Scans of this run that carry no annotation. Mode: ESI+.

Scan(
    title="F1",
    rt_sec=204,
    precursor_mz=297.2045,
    peakList=[(297.2010,100.0),(137.0568,22.5),(249.1467,19.8),(261.1813,19.7),(295.1829,19.7),(279.2324,18.2),(185.1280,15.1),(101.0012,14.8),(123.1126,14.8),(220.1698,14.3),(105.0681,13.4),(197.0952,12.9),(173.1317,12.3),(150.1005,11.9)]
)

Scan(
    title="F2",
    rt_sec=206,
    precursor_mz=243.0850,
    peakList=[(243.0817,100.0),(226.0797,72.4),(211.0548,46.2),(162.9730,25.1),(225.0720,13.5),(220.0983,10.4),(203.1022,10.1),(227.0797,9.1),(212.0576,8.9),(171.0941,7.1),(188.0480,6.6),(221.0915,6.6),(107.0886,6.5),(199.1071,6.0)]
)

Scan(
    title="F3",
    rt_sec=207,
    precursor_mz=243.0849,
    peakList=[(226.0788,100.0),(243.0833,70.5),(211.0558,50.7),(227.0790,12.9),(180.9823,9.9),(225.0703,8.4),(212.0601,8.3),(241.1588,8.3),(143.0101,7.9),(162.9719,7.9),(193.1009,7.7),(137.1332,7.5),(228.0768,7.5),(147.9892,7.3)]
)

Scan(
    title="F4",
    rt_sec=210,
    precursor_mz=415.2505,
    peakList=[(415.2456,100.0),(413.1888,36.8),(400.2069,14.1),(351.2450,13.6),(412.1677,11.0),(397.2353,9.4),(350.9879,9.0),(256.0845,8.1),(129.0673,7.6),(111.0425,7.4),(166.0868,7.4),(261.0966,7.4),(334.1977,7.3),(136.9932,7.2)]
)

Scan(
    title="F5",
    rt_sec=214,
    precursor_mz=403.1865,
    peakList=[(347.1211,100.0),(403.1837,59.8),(303.1312,26.5),(384.2523,13.5),(214.1198,12.3),(299.7075,11.6),(401.2921,11.5),(401.2235,10.9),(299.2036,10.4),(309.1684,9.7),(327.1804,9.0),(348.1247,8.9),(401.1906,7.1),(308.2081,7.0)]
)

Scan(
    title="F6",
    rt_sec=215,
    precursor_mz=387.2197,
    peakList=[(311.2168,100.0),(387.2181,23.5),(312.2203,16.8),(309.1691,8.2),(385.2324,8.0),(343.1541,7.7),(308.2098,7.1),(367.1868,6.9),(299.2005,6.1),(327.1860,5.8),(237.1854,5.7),(369.2425,5.5),(291.1557,5.2),(217.1940,4.8)]
)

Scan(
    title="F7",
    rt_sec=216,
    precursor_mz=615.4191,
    peakList=[(615.4155,100.0),(327.1814,67.6),(309.1731,54.4),(328.2233,52.0),(597.4089,40.7),(329.1724,32.8),(613.3320,25.0),(311.2169,24.6),(310.1782,24.0),(598.4138,21.9),(331.1879,17.6),(329.2269,17.0),(330.2106,15.8),(328.1828,14.0)]
)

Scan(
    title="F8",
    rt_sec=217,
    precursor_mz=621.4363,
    peakList=[(333.1998,100.0),(311.2170,44.1),(315.1888,40.4),(334.2031,20.3),(335.2159,16.6),(312.2183,7.7),(316.1907,6.7)]
)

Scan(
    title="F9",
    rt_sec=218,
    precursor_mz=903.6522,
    peakList=[(615.4121,100.0),(616.4142,37.8),(597.3983,31.7),(579.3907,31.2),(327.1813,29.0),(309.1703,25.5),(345.1926,12.4),(598.4051,10.5),(580.3926,9.9),(617.4200,7.8),(561.3760,7.8),(328.1849,5.0),(310.1730,4.8),(621.4281,4.8)]
)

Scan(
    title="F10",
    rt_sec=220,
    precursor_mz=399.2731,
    peakList=[(399.2690,100.0),(397.1455,27.5),(301.1690,13.7),(201.1072,13.3),(347.1255,12.1),(333.1899,11.2),(329.1595,10.5),(101.0581,10.0),(183.0984,9.6),(142.1592,8.6),(361.6580,8.5),(247.1441,8.1),(173.0795,8.0),(209.1434,7.6)]
)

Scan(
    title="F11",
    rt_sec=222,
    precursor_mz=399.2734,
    peakList=[(329.1581,100.0),(333.2025,91.9),(111.0447,90.9),(201.1071,59.3),(334.2052,47.8),(217.1162,44.5),(161.0925,44.0),(183.1008,39.2),(383.2337,39.2),(397.1902,35.4),(315.1861,33.5),(299.1643,32.0),(363.2408,32.0),(397.2805,30.1)]
)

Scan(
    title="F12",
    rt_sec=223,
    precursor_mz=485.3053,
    peakList=[(330.1933,100.0),(275.1972,48.9),(330.6968,46.9),(349.1653,42.4),(251.0920,39.8),(281.1550,27.3),(367.1760,26.7),(331.1552,17.7),(195.1356,17.4),(331.1937,17.3),(269.1063,17.0),(293.2098,14.6),(368.1810,14.1),(276.1999,13.1)]
)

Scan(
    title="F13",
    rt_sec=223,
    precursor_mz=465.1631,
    peakList=[(465.1589,100.0),(345.2360,45.5),(430.1876,17.9),(463.2216,17.9),(429.1794,17.3),(251.0895,16.1),(333.1955,13.9),(381.2090,13.7),(205.1176,13.2),(383.2043,13.0),(431.1780,12.7),(463.2867,12.2),(122.0956,10.5),(213.0715,10.2)]
)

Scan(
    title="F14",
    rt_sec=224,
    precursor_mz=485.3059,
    peakList=[(330.1928,100.0),(349.1670,53.7),(281.1553,44.0),(330.6931,43.3),(251.0951,34.9),(331.1547,23.2),(275.2002,18.1),(252.1022,17.7),(195.1362,13.1),(321.1892,12.5),(269.1032,11.2),(367.1786,10.9),(331.1938,10.8),(293.2085,10.7)]
)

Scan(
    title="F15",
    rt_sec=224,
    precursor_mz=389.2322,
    peakList=[(389.2277,100.0),(293.2121,43.1),(275.1988,35.1),(187.1090,13.7),(387.2069,13.4),(276.2000,11.7),(257.1817,10.8),(372.2928,10.1),(213.1385,9.8),(387.2652,8.9),(123.0168,8.3),(265.2179,8.1),(304.3540,7.6),(193.1729,7.4)]
)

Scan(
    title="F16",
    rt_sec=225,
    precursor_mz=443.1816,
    peakList=[(389.1898,100.0),(340.2163,62.4),(371.1778,57.7),(177.1264,56.2),(390.1927,44.3),(342.2088,37.8),(137.0960,32.4),(443.1757,27.1),(283.1424,25.6),(372.1844,24.0),(391.1854,23.8),(341.2181,22.0),(219.1768,20.8),(178.1312,14.3)]
)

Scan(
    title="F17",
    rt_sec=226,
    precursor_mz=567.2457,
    peakList=[(567.2414,100.0),(333.1999,3.9),(564.2927,2.3),(369.1493,2.1),(395.1680,2.1),(564.3809,1.8),(421.1767,1.8),(565.3154,1.6),(364.6699,1.5),(215.1480,1.5),(565.3832,1.5),(327.2560,1.4),(148.0861,1.4),(447.9145,1.4)]
)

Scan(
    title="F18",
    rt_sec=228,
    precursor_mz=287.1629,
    peakList=[(287.1591,100.0),(240.1924,20.0),(285.2797,17.5),(267.1939,14.8),(149.1291,14.2),(229.1589,11.9),(238.9307,11.9),(195.0638,10.9),(234.1554,10.9),(269.0614,10.9),(109.0714,10.7),(255.2092,10.6),(157.1031,10.2),(161.0543,10.2)]
)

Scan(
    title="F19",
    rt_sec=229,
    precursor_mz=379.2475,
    peakList=[(379.2423,100.0),(377.2286,29.6),(129.0695,18.7),(275.1978,15.9),(173.1290,15.3),(321.2431,14.7),(345.3650,14.5),(150.9796,12.3),(355.1652,12.3),(376.3112,12.3),(159.1153,11.9),(203.1887,11.9),(377.3350,11.7),(358.0781,11.3)]
)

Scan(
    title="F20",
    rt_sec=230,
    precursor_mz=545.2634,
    peakList=[(545.2571,100.0),(173.0801,33.4),(355.1799,30.3),(354.0930,15.4),(175.1065,13.9),(214.2470,13.9),(543.2590,13.9),(201.1057,13.2),(353.2612,13.2),(543.3702,13.0),(239.0967,12.1),(214.1329,10.1),(345.1488,10.1),(369.1523,9.9)]
)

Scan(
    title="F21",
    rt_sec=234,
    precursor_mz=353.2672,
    peakList=[(353.2649,100.0),(351.2104,23.7),(351.2495,12.1),(239.1241,11.2),(173.0932,10.0),(351.1723,10.0),(213.0609,9.1),(263.1229,8.2),(179.0999,7.7),(207.0971,7.4),(111.1181,7.2),(290.1888,7.2),(280.9932,6.5),(211.0629,6.3)]
)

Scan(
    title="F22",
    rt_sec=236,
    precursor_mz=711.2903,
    peakList=[(711.2845,100.0),(355.2409,11.7),(707.3877,10.7),(381.1964,10.3),(539.2112,9.9),(315.2168,9.0),(341.1241,8.9),(353.2629,8.6),(301.1447,7.7),(346.1058,7.7),(696.3696,7.7),(455.2696,7.5),(379.2577,7.3),(400.1529,7.3)]
)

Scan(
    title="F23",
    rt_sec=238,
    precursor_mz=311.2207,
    peakList=[(311.2182,100.0),(309.2024,46.0),(275.2041,15.8),(133.0993,15.7),(291.1933,10.5),(273.1813,9.3),(120.1070,7.6),(241.0649,7.6),(249.1476,7.6),(305.1148,7.6),(270.1894,7.5),(151.1041,7.4),(177.0880,7.4),(152.1242,7.2)]
)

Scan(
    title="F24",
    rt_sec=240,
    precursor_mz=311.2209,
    peakList=[(311.2174,100.0),(309.2001,89.2),(151.1211,14.5),(155.0741,11.6),(291.1906,10.6),(97.0619,9.4),(237.1927,9.2),(120.0741,8.9),(176.1486,8.6),(107.0912,8.3),(239.1770,8.3),(157.1032,8.2),(193.1262,8.0),(251.1241,8.0)]
)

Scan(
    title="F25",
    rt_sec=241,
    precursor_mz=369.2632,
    peakList=[(295.1815,100.0),(293.2112,95.9),(335.2209,95.9),(281.1721,79.4),(269.1683,77.3),(153.0903,75.3),(367.2081,74.2),(349.2334,73.2),(287.1655,72.2),(179.0610,71.1),(214.9203,63.9),(314.1395,60.8),(197.1124,55.6),(239.1309,55.6)]
)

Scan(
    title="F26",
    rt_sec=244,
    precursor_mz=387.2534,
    peakList=[(387.2479,100.0),(309.2001,24.7),(327.2259,19.4),(385.1544,10.9),(385.2914,9.8),(121.0613,9.4),(385.2310,9.4),(159.1181,8.5),(369.0614,8.4),(107.0461,8.2),(253.1218,8.2),(349.3607,8.2),(189.1662,8.1),(332.3269,8.1)]
)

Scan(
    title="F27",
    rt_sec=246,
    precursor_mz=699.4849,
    peakList=[(335.2172,100.0),(387.2477,53.6),(388.2483,33.6),(336.2167,22.9),(389.2027,11.2),(313.1836,10.2),(251.0899,9.9),(390.1973,9.2),(327.2221,8.2),(381.2540,8.0),(386.1998,7.9),(328.2236,7.8),(296.1942,7.4),(697.3957,7.1)]
)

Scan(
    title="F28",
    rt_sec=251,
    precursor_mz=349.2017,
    peakList=[(349.1983,100.0)]
)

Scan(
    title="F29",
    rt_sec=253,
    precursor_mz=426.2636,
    peakList=[(349.1970,100.0),(350.1983,14.6),(426.2655,6.3),(348.1894,5.5),(409.2484,4.2)]
)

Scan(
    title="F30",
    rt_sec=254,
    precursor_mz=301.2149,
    peakList=[(299.2180,100.0),(192.1366,66.1),(162.9705,63.7),(211.1205,54.0),(283.2026,46.0),(299.1527,45.1),(257.1780,43.6),(243.9998,42.7),(121.0662,41.9),(240.0981,41.9),(263.1911,40.3),(249.1848,38.7),(252.1501,37.9),(46.9504,37.1)]
)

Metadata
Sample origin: Cyanobacteria
Mass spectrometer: maXis
Preparation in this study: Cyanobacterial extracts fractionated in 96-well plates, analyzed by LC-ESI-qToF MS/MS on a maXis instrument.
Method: LC-ESI-qToF MS/MS, maXis
Project: Cyanobacteria
Repository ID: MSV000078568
